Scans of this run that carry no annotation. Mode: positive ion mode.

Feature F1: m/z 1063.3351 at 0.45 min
peakList = [(104.9329, 3), (115.9792, 4), (120.9804, 3), (136.8507, 4), (152.8904, 4), (178.1976, 5), (204.0424, 5), (204.9743, 5), (229.1673, 5), (236.9020, 5), (282.2144, 5), (288.8261, 6), (355.7494, 6), (392.1055, 7), (542.3246, 6), (565.0685, 6), (1063.3340, 100)]

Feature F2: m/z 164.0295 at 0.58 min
peakList = [(62.9817, 100), (120.0032, 76), (164.0295, 36)]

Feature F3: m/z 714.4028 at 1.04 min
peakList = [(84.0813, 31), (129.1031, 10), (130.0871, 2), (147.1138, 7), (243.1721, 9), (260.1656, 2), (260.1987, 100)]

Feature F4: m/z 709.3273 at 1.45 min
peakList = [(84.0813, 6), (86.0969, 6), (129.1031, 4), (157.1347, 5), (185.1297, 3), (196.1094, 2), (216.1361, 3), (226.1203, 5), (244.1310, 22), (264.0998, 4), (281.1271, 3), (299.1744, 3), (313.1893, 29), (410.2067, 5), (411.1672, 7), (427.2336, 6), (611.3556, 32), (709.3333, 100)]

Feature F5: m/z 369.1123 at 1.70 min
peakList = [(110.0715, 3), (176.0386, 18), (178.0542, 56), (194.0492, 3), (196.0648, 21), (204.0337, 10), (222.0441, 100), (240.0547, 43), (351.1022, 8), (369.1129, 84)]

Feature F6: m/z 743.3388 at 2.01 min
peakList = [(84.0449, 6), (84.0812, 14), (129.0667, 4), (129.1031, 27), (150.0592, 2), (195.1143, 4), (205.0986, 4), (240.0997, 3), (240.1359, 5), (247.1128, 7), (286.1408, 2), (351.1682, 2), (368.1956, 6), (469.2440, 3), (479.2285, 14), (497.2390, 43), (725.3335, 2), (743.3444, 100)]

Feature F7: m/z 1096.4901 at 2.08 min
peakList = [(226.0824, 11), (229.1548, 11), (241.0821, 18), (337.1145, 12), (339.2032, 11), (357.2136, 14), (369.1410, 20), (386.1678, 13), (466.1574, 11), (483.1840, 26), (500.2107, 21), (594.2166, 16), (611.2426, 83), (723.2585, 24), (740.2850, 100), (757.3113, 11), (851.3174, 29), (868.3438, 38)]

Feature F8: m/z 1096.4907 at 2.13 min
peakList = [(229.1551, 12), (241.0824, 15), (243.1094, 12), (337.1151, 11), (339.2035, 12), (357.2141, 16), (369.1414, 22), (386.1681, 10), (466.1579, 11), (483.1845, 24), (500.2109, 19), (594.2169, 17), (611.2433, 77), (723.2592, 23), (740.2859, 100), (757.3123, 14), (851.3181, 25), (868.3447, 37)]

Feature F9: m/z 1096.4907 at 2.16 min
peakList = [(241.0815, 18), (357.2136, 15), (369.1411, 19), (370.1426, 16), (483.1848, 17), (485.1864, 14), (611.2430, 41), (612.2448, 66), (613.2467, 58), (724.2654, 19), (725.2612, 17), (740.2860, 32), (741.2874, 87), (742.2896, 100), (852.3217, 25), (853.3220, 27), (869.3458, 22), (870.3480, 59)]

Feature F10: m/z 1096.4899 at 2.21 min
peakList = [(226.0827, 11), (229.1548, 11), (241.0823, 13), (243.1090, 11), (258.1089, 11), (357.2138, 15), (369.1413, 24), (386.1678, 11), (466.1581, 10), (483.1843, 25), (500.2108, 16), (594.2165, 17), (611.2432, 81), (723.2590, 23), (740.2858, 100), (757.3121, 11), (851.3185, 26), (868.3447, 37)]

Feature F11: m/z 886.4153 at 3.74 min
peakList = [(195.1131, 7), (199.1080, 9), (227.1030, 14), (296.1611, 5), (324.1560, 24), (340.1875, 5), (409.2455, 9), (437.2402, 13), (522.2203, 9), (551.2832, 8), (573.2893, 7), (585.2890, 9), (635.3044, 10), (653.3150, 22), (670.3414, 100), (767.3576, 6), (868.4064, 6), (886.4172, 68)]

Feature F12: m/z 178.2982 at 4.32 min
peakList = [(75.0262, 92), (85.1044, 46), (132.0807, 100)]

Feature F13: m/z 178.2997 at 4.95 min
peakList = [(52.0420, 55), (57.0494, 54), (94.0648, 60), (95.0602, 66), (105.0699, 75), (115.9955, 52), (130.1307, 52), (131.0728, 55), (132.0808, 100), (140.1787, 71), (176.0079, 56)]

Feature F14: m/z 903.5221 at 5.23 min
peakList = [(104.0528, 3), (183.1494, 4), (185.0922, 3), (211.1442, 6), (229.1549, 100), (316.1336, 3), (342.2392, 47), (360.1954, 11), (562.2910, 39)]

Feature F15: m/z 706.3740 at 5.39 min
peakList = [(180.0280, 2), (248.0914, 1), (265.1178, 2), (283.1285, 1), (304.2021, 1), (349.2236, 1), (350.2077, 3), (375.2396, 10), (447.2247, 6), (449.2770, 2), (464.2514, 8), (477.2725, 1), (591.3507, 2), (592.3365, 5), (617.3679, 14), (645.3621, 1), (689.3528, 22), (706.3795, 100)]

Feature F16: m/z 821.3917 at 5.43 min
peakList = [(180.1023, 13), (216.1234, 12), (217.1339, 10), (221.1288, 14), (245.1137, 100), (249.1240, 20), (251.1395, 17), (261.1239, 13), (279.1345, 24), (489.2355, 63), (493.2456, 19), (523.2567, 18), (527.2838, 33), (737.3515, 41), (749.3514, 20), (767.3625, 34), (803.3817, 8), (821.3814, 12)]

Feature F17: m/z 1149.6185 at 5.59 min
peakList = [(115.1478, 3), (123.9393, 3), (124.0541, 3), (136.1386, 3), (137.0474, 3), (217.1335, 15), (245.1130, 100), (268.1659, 6), (318.7145, 4), (318.7383, 4), (415.2333, 9), (489.2343, 61), (517.9263, 5), (626.2000, 5), (659.3394, 97), (671.9116, 4), (1064.9595, 5)]

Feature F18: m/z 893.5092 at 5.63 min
peakList = [(124.0867, 15), (209.1032, 4), (235.1188, 4), (263.1136, 3), (281.1242, 5), (322.1874, 3), (338.1459, 2), (422.2038, 3), (451.2297, 2), (463.2666, 3), (479.2251, 3), (491.2613, 5), (548.2834, 12), (554.3304, 4), (633.3727, 4), (661.3672, 11), (774.4515, 8), (893.5096, 100)]

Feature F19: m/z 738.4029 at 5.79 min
peakList = [(110.0720, 34), (183.1505, 29), (188.0832, 33), (211.1456, 38), (218.0941, 31), (236.1047, 54), (254.1154, 33), (264.0999, 35), (329.1632, 42), (349.1898, 42), (359.1743, 44), (377.1850, 59), (413.2065, 35), (654.3660, 80), (684.3765, 87), (702.3875, 77), (720.3979, 69), (738.4079, 100)]

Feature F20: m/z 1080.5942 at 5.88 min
peakList = [(183.1498, 8), (211.1448, 5), (215.1398, 8), (308.1980, 10), (391.2352, 7), (409.2459, 8), (537.3051, 9), (610.3578, 5), (620.3422, 12), (638.3525, 15), (753.3798, 6), (765.4160, 11), (834.4737, 7), (848.4540, 6), (852.4849, 91), (866.4642, 44), (1062.5854, 7), (1080.5957, 100)]

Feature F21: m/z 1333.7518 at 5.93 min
peakList = [(178.1341, 7), (183.1495, 9), (211.1444, 14), (223.1557, 12), (251.1506, 17), (326.2079, 15), (344.1823, 3), (461.2878, 8), (576.3513, 100), (588.3038, 3), (758.4088, 6)]

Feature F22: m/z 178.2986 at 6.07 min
peakList = [(71.8784, 47), (95.0602, 100)]

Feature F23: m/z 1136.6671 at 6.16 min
peakList = [(115.0867, 3), (198.1241, 2), (226.1190, 14), (339.2034, 8), (356.2195, 2), (440.2522, 1), (468.2464, 16), (553.3349, 2), (567.3156, 2), (581.3309, 10), (652.4053, 2), (680.3985, 4), (695.4096, 1), (808.4937, 4), (907.5626, 17), (909.5074, 2), (1119.6426, 3), (1136.6692, 100)]

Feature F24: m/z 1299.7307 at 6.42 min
peakList = [(129.1022, 2), (198.1240, 2), (226.1187, 10), (339.2033, 6), (391.2350, 2), (438.2726, 1), (468.2462, 11), (553.3350, 2), (567.3141, 3), (581.3308, 6), (652.4059, 1), (680.4006, 4), (858.4743, 2), (909.5031, 1), (971.5560, 3), (1070.6271, 18), (1282.7064, 5), (1299.7334, 100)]

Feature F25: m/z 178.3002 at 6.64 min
peakList = [(75.0263, 100), (85.0195, 52), (119.9848, 60), (146.8652, 59)]

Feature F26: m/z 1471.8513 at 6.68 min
peakList = [(183.1496, 6), (308.1976, 9), (391.2351, 6), (409.2456, 7), (537.3049, 7), (610.3576, 4), (620.3423, 11), (638.3525, 15), (834.4735, 8), (865.4801, 10), (933.5442, 9), (1032.6121, 12), (1160.6704, 11), (1241.7274, 6), (1242.7129, 8), (1244.7277, 12), (1259.7391, 100), (1471.8551, 79)]

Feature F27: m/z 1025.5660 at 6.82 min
peakList = [(120.0808, 14), (217.1339, 13), (218.1371, 7), (245.1288, 8), (342.1819, 9), (343.1849, 8), (455.2661, 8), (456.2690, 11), (457.2720, 6), (473.2956, 7), (583.3250, 9), (584.3282, 21), (585.3309, 17), (782.4650, 20), (783.4673, 44), (827.4306, 8), (828.4340, 42), (829.4369, 100)]

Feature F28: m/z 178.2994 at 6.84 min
peakList = [(75.0262, 100), (77.0153, 59), (105.0696, 93), (117.0572, 74), (125.0914, 70), (132.0806, 96)]

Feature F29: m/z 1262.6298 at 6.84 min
peakList = [(155.0816, 9), (180.1021, 6), (183.1494, 10), (230.1139, 12), (252.1346, 6), (337.2240, 31), (343.1659, 9), (365.2192, 25), (371.1609, 9), (577.2994, 6), (594.3263, 100), (609.3411, 10), (838.4479, 30), (949.4844, 7), (979.4945, 12), (1178.5919, 13), (1190.5922, 18), (1208.6029, 18)]

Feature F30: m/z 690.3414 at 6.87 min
peakList = [(110.0714, 60), (111.0747, 10), (178.1341, 22), (179.1376, 8), (183.1495, 11), (211.1445, 9), (223.1557, 35), (224.1591, 12), (229.1550, 100), (230.1584, 43), (251.1506, 46), (252.1540, 24), (428.2151, 10), (439.2924, 23), (440.2955, 39), (461.2880, 10), (462.2911, 22), (553.3797, 6)]

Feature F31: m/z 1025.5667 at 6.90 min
peakList = [(120.0804, 13), (217.1334, 13), (245.1285, 7), (342.1814, 10), (428.2740, 7), (455.2654, 8), (456.2682, 9), (457.2715, 7), (473.2958, 7), (583.3250, 8), (584.3277, 17), (585.3304, 13), (655.4080, 7), (782.4650, 22), (783.4678, 45), (827.4307, 9), (828.4343, 44), (829.4371, 100)]

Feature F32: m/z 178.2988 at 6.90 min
peakList = [(69.0229, 74), (111.0705, 84), (137.8491, 100)]

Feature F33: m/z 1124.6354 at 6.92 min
peakList = [(120.0808, 13), (217.1339, 11), (245.1288, 8), (342.1820, 9), (343.1852, 8), (344.1843, 5), (455.2665, 9), (456.2694, 10), (473.2960, 7), (583.3254, 12), (584.3286, 21), (585.3312, 15), (781.4625, 8), (782.4652, 22), (783.4680, 33), (926.5009, 6), (927.5037, 40), (928.5063, 100)]

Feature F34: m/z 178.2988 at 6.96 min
peakList = [(55.7104, 4), (55.8882, 4), (56.0866, 4), (58.3534, 4), (72.6365, 4), (87.1330, 5), (120.4825, 4), (121.4767, 4), (148.3261, 4), (178.2987, 100)]

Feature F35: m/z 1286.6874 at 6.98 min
peakList = [(120.0809, 10), (180.1021, 7), (217.1339, 11), (245.1289, 7), (279.1707, 10), (342.1821, 16), (427.2711, 11), (455.2662, 27), (472.2926, 11), (555.3303, 8), (583.3250, 55), (859.4719, 7), (871.4737, 8), (889.4832, 30), (926.4995, 100), (1202.6479, 9), (1214.6466, 27), (1232.6577, 32)]

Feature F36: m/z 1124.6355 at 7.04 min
peakList = [(120.0808, 11), (195.1130, 4), (217.1339, 12), (245.1289, 8), (342.1821, 12), (344.1825, 4), (358.2132, 4), (427.2715, 8), (455.2664, 15), (472.2932, 9), (486.2725, 6), (555.3306, 5), (583.3255, 27), (653.4033, 4), (682.3942, 6), (781.4628, 42), (926.5012, 100), (1124.6379, 64)]

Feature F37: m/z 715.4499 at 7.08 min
peakList = [(86.0969, 4), (109.0767, 7), (119.0612, 3), (136.0879, 28), (147.0563, 3), (164.0831, 5), (183.1506, 9), (204.1509, 6), (211.1457, 6), (229.1564, 49), (230.1152, 11), (249.1728, 18), (277.1680, 35), (439.2950, 20), (459.3111, 4), (487.3066, 26), (552.3812, 2), (715.4547, 100)]

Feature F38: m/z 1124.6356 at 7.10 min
peakList = [(120.0809, 14), (217.1339, 16), (245.1289, 11), (342.1819, 17), (358.2133, 6), (427.2712, 11), (455.2662, 24), (472.2929, 11), (486.2721, 8), (555.3303, 7), (583.3251, 41), (682.3934, 11), (752.4716, 16), (781.4620, 17), (827.4311, 91), (880.5306, 65), (926.4999, 37), (1124.6373, 100)]

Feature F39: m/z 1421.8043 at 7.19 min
peakList = [(217.1339, 6), (245.1288, 5), (296.1974, 4), (298.1768, 7), (342.1820, 7), (397.2455, 8), (427.2713, 5), (455.2662, 11), (472.2929, 6), (486.2721, 3), (496.3139, 4), (555.3302, 5), (583.3250, 20), (926.4997, 59), (950.5730, 6), (1025.5679, 5), (1078.6313, 18), (1421.8058, 100)]

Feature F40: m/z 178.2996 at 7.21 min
peakList = [(81.0268, 37), (82.0512, 37), (105.0446, 52), (107.0014, 41), (136.0505, 100), (142.9151, 42), (152.8832, 40), (160.0501, 47)]

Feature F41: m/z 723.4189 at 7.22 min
peakList = [(86.0969, 2), (110.0720, 28), (138.0670, 2), (178.1352, 12), (183.1506, 5), (206.1303, 2), (211.1456, 6), (223.1569, 20), (251.1521, 24), (263.1409, 61), (285.1367, 9), (398.2216, 11), (439.2954, 2), (461.2906, 15), (473.2794, 27), (586.3644, 3), (608.3600, 4), (723.4237, 100)]

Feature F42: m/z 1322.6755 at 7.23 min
peakList = [(146.9608, 3), (359.2060, 4), (457.2431, 2), (527.2960, 2), (584.3278, 1), (603.3276, 3), (671.3531, 2), (701.3646, 2), (927.5032, 3), (928.5055, 4), (978.5840, 1), (979.5894, 2), (1065.5759, 4), (1207.6489, 2), (1208.6354, 5), (1233.6661, 11), (1305.6519, 21), (1322.6810, 100)]

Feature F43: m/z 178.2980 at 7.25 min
peakList = [(65.9621, 100), (118.1054, 97)]

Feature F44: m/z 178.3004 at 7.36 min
peakList = [(113.9536, 89), (114.9296, 100)]

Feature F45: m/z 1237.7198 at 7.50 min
peakList = [(120.0806, 9), (217.1334, 10), (245.1284, 7), (342.1813, 12), (358.2127, 5), (427.2704, 8), (455.2652, 17), (472.2921, 9), (486.2708, 5), (555.3288, 6), (583.3239, 28), (696.4064, 5), (766.4850, 11), (795.4758, 6), (894.5441, 45), (926.4973, 65), (1025.5649, 9), (1237.7153, 100)]

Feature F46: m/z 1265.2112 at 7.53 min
peakList = [(120.0807, 9), (217.1337, 9), (226.1188, 10), (245.1134, 35), (245.1286, 8), (340.1621, 14), (342.1818, 11), (453.2465, 11), (455.2661, 14), (583.3250, 44), (584.3282, 8), (635.3521, 14), (638.3521, 8), (653.3626, 24), (827.4308, 100), (828.4337, 25), (926.4996, 9), (1032.6111, 8)]

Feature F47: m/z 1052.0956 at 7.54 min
peakList = [(120.0808, 12), (183.1495, 9), (217.1339, 10), (245.1137, 95), (342.1823, 14), (355.1623, 7), (391.2343, 6), (409.2458, 7), (455.2661, 14), (472.2931, 10), (583.3255, 47), (620.3411, 9), (638.3524, 12), (827.4313, 100), (865.4797, 9), (926.5001, 9), (933.5446, 10), (1032.6124, 11)]

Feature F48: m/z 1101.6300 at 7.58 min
peakList = [(120.0808, 7), (199.1081, 11), (217.1339, 8), (227.1030, 22), (229.1187, 8), (245.1290, 7), (308.1971, 7), (342.1817, 9), (344.1823, 72), (455.2660, 10), (583.3250, 29), (620.3417, 8), (638.3511, 8), (865.4783, 7), (926.5004, 100), (933.5439, 8), (1025.5691, 8), (1032.6128, 9)]

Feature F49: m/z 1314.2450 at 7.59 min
peakList = [(120.0807, 7), (199.1077, 7), (217.1337, 7), (226.1188, 10), (227.1026, 11), (229.1187, 8), (340.1619, 12), (344.1822, 33), (427.2709, 7), (453.2466, 10), (455.2662, 13), (583.3251, 33), (635.3517, 11), (638.3522, 7), (653.3629, 17), (926.4998, 100), (933.5408, 8), (1025.5687, 11)]

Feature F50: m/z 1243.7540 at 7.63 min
peakList = [(120.0808, 100), (129.1022, 94), (136.0759, 62), (168.7883, 38), (494.4402, 57), (538.7428, 57), (1073.8311, 59), (1156.0292, 61), (1178.9700, 57), (1202.6815, 58), (1207.3977, 82), (1225.7394, 63), (1236.6780, 71), (1237.8157, 83), (1238.8190, 62), (1239.6906, 72), (1240.3535, 71), (1241.4807, 90)]

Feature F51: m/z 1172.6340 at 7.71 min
peakList = [(120.0806, 11), (217.1336, 11), (245.1285, 8), (342.1812, 8), (358.2133, 3), (427.2694, 4), (455.2657, 10), (472.2893, 5), (583.3248, 16), (687.3853, 3), (701.4048, 3), (800.4699, 10), (801.4645, 3), (827.4305, 43), (926.4993, 7), (928.5306, 33), (1073.5674, 5), (1172.6354, 100)]

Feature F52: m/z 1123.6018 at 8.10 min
peakList = [(120.0804, 8), (227.1018, 9), (229.1176, 7), (295.1649, 62), (314.1858, 22), (342.1814, 8), (344.1814, 25), (392.2177, 52), (454.2297, 17), (455.2659, 11), (472.2390, 19), (508.3613, 7), (511.2911, 33), (539.2861, 100), (583.3234, 59), (652.3696, 92), (780.4266, 19), (845.8354, 8)]

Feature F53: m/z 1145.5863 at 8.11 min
peakList = [(110.9256, 1), (121.8629, 1), (161.0143, 2), (179.9807, 2), (184.9491, 2), (353.8315, 2), (395.2704, 2), (401.9589, 2), (449.2517, 2), (533.2728, 2), (802.4072, 2), (948.4816, 3), (1000.5093, 3), (1046.5166, 17), (1145.5857, 100)]

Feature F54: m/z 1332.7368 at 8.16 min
peakList = [(120.0807, 26), (129.1022, 20), (152.1816, 18), (185.2292, 16), (209.8198, 20), (563.0253, 23), (667.8621, 23), (907.6212, 24), (1040.3005, 22), (1315.8861, 30), (1318.5016, 34), (1326.3892, 25), (1328.4293, 27), (1328.8115, 25), (1329.2604, 30), (1329.8798, 30), (1330.5906, 25), (1332.7393, 100)]

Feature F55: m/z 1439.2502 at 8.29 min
peakList = [(129.1020, 100), (377.1964, 45), (1000.8261, 67), (1417.2344, 48), (1417.5516, 61), (1423.9323, 49), (1425.8832, 54), (1426.1698, 45), (1426.7853, 51), (1430.1836, 62), (1430.7822, 61), (1432.9491, 55), (1434.2533, 63), (1434.5457, 57), (1435.0031, 73), (1435.1892, 59), (1436.4783, 74), (1437.3036, 61)]

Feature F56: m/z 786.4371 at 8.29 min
peakList = [(184.9438, 1), (227.0340, 1), (237.1210, 1), (261.3279, 1), (272.2683, 1), (294.0489, 1), (304.1992, 2), (319.9342, 1), (327.9738, 1), (365.2051, 1), (515.3211, 7), (530.2975, 1), (561.3238, 2), (581.0745, 1), (658.3790, 14), (741.4160, 11), (769.4126, 4), (786.4382, 100)]

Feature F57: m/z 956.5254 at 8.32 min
peakList = [(108.1305, 9), (152.1032, 12), (152.8299, 16), (155.0815, 16), (183.1491, 16), (197.8967, 14), (296.1966, 17), (300.1347, 14), (380.4255, 17), (391.8529, 17), (450.2708, 99), (694.3912, 87), (956.5209, 100)]

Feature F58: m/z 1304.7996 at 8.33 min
peakList = [(120.0809, 11), (162.9330, 8), (217.1336, 15), (244.1292, 33), (251.1711, 14), (270.8862, 10), (395.4539, 11), (455.2636, 21), (457.2813, 14), (554.3340, 48), (653.3951, 13), (667.4161, 39), (865.5549, 69), (1061.6729, 54), (1106.6600, 32), (1113.2161, 12), (1304.7920, 100)]

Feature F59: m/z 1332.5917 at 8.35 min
peakList = [(120.0809, 31), (129.1023, 38), (156.1994, 31), (159.0478, 31), (201.7856, 33), (235.8463, 28), (392.1027, 33), (606.2420, 33), (922.9090, 36), (1213.3485, 48), (1275.1324, 100), (1314.2964, 47), (1318.9078, 69), (1320.6561, 38), (1324.6582, 38), (1327.1082, 43), (1329.8765, 48), (1330.0662, 64)]

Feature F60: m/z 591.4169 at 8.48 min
peakList = [(155.1180, 7), (201.1233, 13), (553.3997, 12), (573.4059, 64), (591.4167, 100)]

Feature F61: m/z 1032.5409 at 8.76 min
peakList = [(229.1546, 96), (235.1724, 9), (274.0291, 8), (360.1951, 28), (450.7791, 8), (527.3876, 8), (557.3758, 12), (575.3868, 20), (610.1569, 8), (686.4197, 9), (688.4146, 14), (706.4247, 22), (724.4346, 29), (769.6736, 9), (916.5616, 11), (934.5723, 100), (952.5823, 98)]

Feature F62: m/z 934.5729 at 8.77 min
peakList = [(107.0170, 4), (223.9475, 8), (229.1546, 100), (254.8258, 7), (302.0589, 7), (351.2064, 11), (360.1939, 18), (414.8294, 7), (539.3683, 7), (557.3748, 16), (575.3864, 9), (641.1633, 8), (688.4146, 23), (706.4247, 33), (916.5590, 26), (934.5723, 53)]

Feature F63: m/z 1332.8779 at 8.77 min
peakList = [(120.0809, 100), (129.1023, 68), (130.0495, 46), (148.9955, 49), (261.7433, 57), (276.2644, 53), (437.1036, 55), (473.8905, 54), (500.9328, 58), (559.8144, 58), (671.7520, 59), (1311.8619, 64), (1319.8218, 76), (1323.1536, 79), (1329.7955, 96), (1330.3109, 95), (1330.5223, 87)]

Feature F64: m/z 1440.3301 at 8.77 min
peakList = [(129.1024, 57), (220.1664, 49), (453.2742, 58), (638.4011, 59), (678.2936, 56), (1024.5110, 73), (1426.4668, 65), (1427.2574, 91), (1435.3500, 76), (1436.6467, 68), (1437.8610, 100)]

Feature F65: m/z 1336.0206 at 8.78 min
peakList = [(120.0803, 47), (136.0757, 45), (153.0643, 32), (154.9219, 37), (203.7807, 42), (267.1760, 45), (326.9180, 48), (405.9748, 43), (509.8483, 46), (903.1710, 47), (1331.6061, 61), (1332.9469, 58), (1333.5830, 64), (1334.0918, 51), (1334.3009, 85), (1336.0079, 100)]

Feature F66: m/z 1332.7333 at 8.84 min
peakList = [(120.0806, 62), (124.0186, 49), (129.0224, 47), (155.9932, 49), (203.1433, 61), (240.1322, 66), (296.9669, 66), (323.1741, 62), (409.0925, 64), (473.1391, 71), (601.3437, 78), (979.4728, 64), (1317.6466, 88), (1322.5823, 81), (1325.8793, 100), (1330.1768, 65), (1331.0905, 78)]

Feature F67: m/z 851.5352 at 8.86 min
peakList = [(229.1550, 100), (360.1963, 10), (428.3320, 4), (446.3430, 7), (464.3559, 4), (529.3817, 6), (547.3945, 4), (557.3802, 4), (561.3541, 8), (577.3849, 14), (579.3636, 6), (595.3963, 6), (605.3803, 19), (623.3914, 20), (789.5024, 6), (813.5193, 4), (833.5289, 42), (851.5399, 40)]

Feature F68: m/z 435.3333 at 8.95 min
peakList = [(69.0059, 4), (69.9632, 4), (70.9196, 5), (77.1021, 4), (210.0798, 6), (223.1439, 5), (227.9278, 6), (292.0462, 5), (306.2180, 5), (316.2030, 7), (369.2462, 5), (390.2752, 100), (405.9747, 5), (408.2854, 43), (417.3384, 5), (435.3331, 22)]

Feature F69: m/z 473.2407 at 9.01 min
peakList = [(80.9477, 100), (415.2820, 4), (437.2643, 71), (473.2412, 82)]

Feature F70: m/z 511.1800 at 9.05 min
peakList = [(148.0869, 12), (151.0063, 5), (176.0822, 9), (204.0769, 14), (228.0475, 16), (229.0555, 38), (230.0634, 89), (252.1311, 6), (282.1235, 67), (284.1401, 7), (330.0954, 8), (349.6567, 6), (358.0898, 17), (453.2370, 7), (511.1798, 100)]

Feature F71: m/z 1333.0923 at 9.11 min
peakList = [(129.1020, 40), (206.2626, 25), (359.8230, 33), (384.2697, 29), (401.6623, 25), (402.7462, 27), (450.8524, 33), (631.0394, 28), (967.4764, 30), (1241.3386, 40), (1314.7859, 51), (1327.5770, 50), (1329.5975, 48), (1331.4463, 100)]

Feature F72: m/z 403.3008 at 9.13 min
peakList = [(81.0698, 10), (82.9087, 6), (95.0853, 9), (105.0697, 7), (107.0855, 9), (121.1007, 8), (133.1010, 11), (135.1166, 7), (147.0816, 12), (147.1166, 13), (159.1171, 7), (161.1322, 11), (175.1482, 7), (189.1643, 7), (215.1791, 8), (374.9140, 6), (385.2888, 12), (403.3003, 100)]

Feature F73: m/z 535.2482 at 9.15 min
peakList = [(142.9384, 100), (178.0598, 14), (179.1053, 16), (210.2689, 18), (298.9885, 16), (342.2781, 14), (391.6726, 15), (535.2470, 41)]

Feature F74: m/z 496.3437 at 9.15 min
peakList = [(80.0099, 6), (186.8087, 7), (213.7970, 8), (461.3055, 100)]

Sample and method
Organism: Bifidobacterium longum
MS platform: Orbitrap Fusion Lumos
Study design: Bifidobacterium longum was grown for 8 hours with or without a bile salt hydrolase inhibitor (GR-7) and with cholic acid and deoxycholic acid. The study examines how inhibiting bile salt hydrolase changes the metabolome, with media and blank controls.
Preparation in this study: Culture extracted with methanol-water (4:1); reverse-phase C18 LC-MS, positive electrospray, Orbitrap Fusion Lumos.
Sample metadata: extract: methanol-water (4:1); treatment: GR-7 (bile salt hydrolase inhibitor) with cholic acid and deoxycholic acid; method: C18 reverse phase, positive ESI, Orbitrap Fusion Lumos; material: culture; time: 8 hours
Title: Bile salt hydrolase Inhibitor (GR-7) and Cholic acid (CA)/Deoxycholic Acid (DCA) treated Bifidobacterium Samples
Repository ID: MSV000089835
